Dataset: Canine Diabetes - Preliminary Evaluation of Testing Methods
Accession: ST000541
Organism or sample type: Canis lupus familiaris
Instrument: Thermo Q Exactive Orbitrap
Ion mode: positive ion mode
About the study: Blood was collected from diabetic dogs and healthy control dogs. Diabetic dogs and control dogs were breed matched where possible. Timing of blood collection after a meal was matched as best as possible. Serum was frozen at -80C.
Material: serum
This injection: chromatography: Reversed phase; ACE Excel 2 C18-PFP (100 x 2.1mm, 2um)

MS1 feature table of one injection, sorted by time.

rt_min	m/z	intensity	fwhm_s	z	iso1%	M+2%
0.76	289.150	2.1e5	1	-	-	-
0.77	363.130	4.7e5	1	-	-	-
0.77	373.180	4.0e5	1	-	-	-
0.77	341.148	1.9e5	2	-	-	-
0.77	226.118	1.8e5	1	-	-	-
0.77	305.113	1.3e6	1	-	-	-
0.77	315.163	8.9e5	1	-	-	-
0.77	308.217	7.4e5	1	1	14	-
0.77	80.948	2.9e5	2	-	-	-
0.77	122.027	2.5e5	2	-	-	-
0.77	164.128	1.2e6	1	-	-	-
0.77	180.043	9.3e5	2	-	-	-
0.77	255.107	5.3e5	2	-	-	-
0.77	265.022	4.8e5	3	-	-	-
0.77	210.016	4.6e5	2	-	-	-
0.77	220.066	4.2e5	2	-	-	-
0.77	217.129	3.7e5	1	-	-	-
0.77	351.197	2.0e5	2	-	-	-
0.77	114.091	1.9e5	2	-	-	-
0.77	362.152	1.9e5	1	-	-	-
0.77	384.062	1.7e5	2	-	-	-
0.78	201.983	1.1e6	2	-	-	-
0.78	88.076	4.8e5	5	-	-	-
0.78	177.099	3.9e5	2	-	-	-
0.78	281.206	3.6e5	1	-	-	-
0.78	70.065	2.6e5	2	-	-	-
0.78	103.050	2.1e5	4	-	-	-
0.78	113.071	4.8e5	3	-	-	-
0.78	141.091	4.2e5	22	-	-	-
0.78	273.120	3.4e5	1	-	-	-
0.78	357.069	3.4e5	2	-	-	-
0.78	246.067	2.3e5	1	-	-	-
0.78	200.043	2.1e5	2	-	-	-
0.78	237.038	1.8e5	2	-	-	-
0.78	106.050	1.8e5	2	-	-	-
0.78	119.034	6.5e5	2	-	-	-
0.78	282.118	2.0e5	3	-	-	-
0.78	182.950	2.0e5	2	-	-	-
0.79	208.081	5.2e5	2	-	-	-
0.79	157.122	4.2e5	23	-	-	-
0.79	269.053	2.9e5	1	-	-	-
0.79	177.007	9.5e5	2	-	-	-
0.79	112.028	8.6e5	1	-	-	-
0.79	156.036	8.2e5	2	-	-	-
0.79	146.081	6.6e5	4	-	-	-
0.79	95.523	4.1e5	2	-	-	-
0.79	360.149	3.5e5	2	-	-	-
0.79	219.083	3.1e5	2	-	-	-
0.79	203.015	6.6e5	2	-	-	-
0.79	224.047	3.4e5	1	-	-	-
0.79	238.991	3.2e5	1	-	-	-
0.79	107.031	2.5e5	2	-	-	-
0.79	88.051	1.9e5	2	-	-	-
0.80	99.055	3.4e5	3	-	-	-
0.80	192.979	3.2e5	2	-	-	-
0.80	279.065	3.1e5	1	-	-	-
0.80	230.063	3.0e5	2	-	-	-
0.80	310.112	1.0e6	3	-	-	-
0.80	160.048	5.9e5	2	-	-	-
0.80	284.133	4.8e5	2	-	-	-
0.80	289.045	3.8e5	1	-	-	-
0.80	73.040	3.2e5	2	-	-	-
0.80	168.043	3.2e5	1	-	-	-
0.80	332.094	3.1e5	2	-	-	-
0.80	317.094	3.1e5	1	-	-	-
0.80	203.138	3.0e5	2	-	-	-
0.80	177.159	2.8e5	1	-	-	-
0.80	104.528	2.3e5	2	-	-	-
0.80	335.050	2.2e5	1	-	-	-
0.80	321.078	2.1e5	2	-	-	-
0.80	145.026	1.0e6	2	-	-	-
0.80	352.243	6.6e5	1	-	-	-
0.80	139.075	3.4e5	5	-	-	-
0.80	178.089	2.6e5	1	-	-	-
0.80	85.065	2.6e5	3	-	-	-
0.80	248.946	2.5e5	2	-	-	-
0.80	355.041	2.3e5	1	-	-	-
0.80	377.060	2.2e5	1	-	-	-
0.81	131.056	8.6e5	2	-	-	-
0.81	257.045	7.2e5	1	-	-	-
0.81	268.056	5.1e5	2	-	-	-
0.81	173.092	2.2e5	2	-	-	-
0.81	141.127	1.8e5	4	-	-	-
0.81	178.024	1.0e6	2	-	-	-
0.81	189.034	7.7e5	2	-	-	-
0.81	222.096	6.0e5	2	-	-	-
0.81	105.104	4.8e5	2	-	-	-
0.81	149.034	4.0e5	2	-	-	-
0.81	171.138	3.1e5	22	-	-	-
0.81	86.060	2.8e5	21	-	-	-
0.81	401.046	2.2e5	1	-	-	-
0.81	186.010	2.0e5	1	-	-	-
0.81	99.019	1.9e5	1	-	-	-
0.81	127.075	6.1e5	76	-	-	-
0.81	113.032	5.6e5	2	-	-	-
0.81	105.067	5.5e5	2	-	-	-
0.81	187.029	3.5e5	1	-	-	-
0.81	144.992	3.2e5	1	-	-	-
0.81	138.024	3.2e5	2	-	-	-
0.81	292.102	2.6e5	2	-	-	-
